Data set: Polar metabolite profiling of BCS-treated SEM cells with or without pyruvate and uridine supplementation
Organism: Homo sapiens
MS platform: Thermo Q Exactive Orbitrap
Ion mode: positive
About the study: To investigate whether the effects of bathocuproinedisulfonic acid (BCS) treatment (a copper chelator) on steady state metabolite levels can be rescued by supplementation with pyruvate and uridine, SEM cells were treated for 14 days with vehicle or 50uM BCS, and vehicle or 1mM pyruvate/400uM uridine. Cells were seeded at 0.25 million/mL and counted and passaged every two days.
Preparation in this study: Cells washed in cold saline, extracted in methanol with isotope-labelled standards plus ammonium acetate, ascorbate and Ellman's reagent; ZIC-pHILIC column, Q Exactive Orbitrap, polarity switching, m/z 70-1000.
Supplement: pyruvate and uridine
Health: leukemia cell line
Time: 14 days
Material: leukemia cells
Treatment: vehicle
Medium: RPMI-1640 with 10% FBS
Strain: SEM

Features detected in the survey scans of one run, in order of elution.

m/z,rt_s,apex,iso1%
237.195,39,5.0e5,18
182.190,56,2.5e5,-
199.216,62,4.5e4,-
183.193,62,4.3e4,-
211.180,73,4.7e4,-
336.324,103,5.6e5,-
339.287,103,4.0e5,-
387.287,103,2.4e5,-
909.538,103,2.1e5,-
603.532,104,5.9e5,38
932.616,104,3.7e5,-
280.262,104,3.2e5,-
930.600,104,3.0e5,-
816.570,104,2.9e5,-
655.561,104,2.2e5,-
653.546,104,2.0e5,-
865.569,104,1.8e5,-
179.125,104,1.6e5,-
341.302,104,1.5e5,-
864.560,104,1.5e5,-
775.537,104,1.4e5,-
810.519,104,1.1e5,-
869.363,106,6.1e5,-
748.516,106,5.8e5,70
691.306,106,5.0e5,-
676.294,106,4.8e5,-
658.287,106,4.4e5,-
87.839,106,3.8e5,-
637.299,106,3.2e5,-
599.500,106,2.0e5,-
87.950,106,1.9e5,-
928.585,106,1.6e5,-
686.193,107,5.9e5,-
758.212,107,5.7e5,65
610.177,107,4.9e5,-
85.394,107,4.7e5,-
648.624,107,4.6e5,-
672.268,107,3.9e5,-
738.537,107,3.8e5,-
443.303,107,3.0e5,-
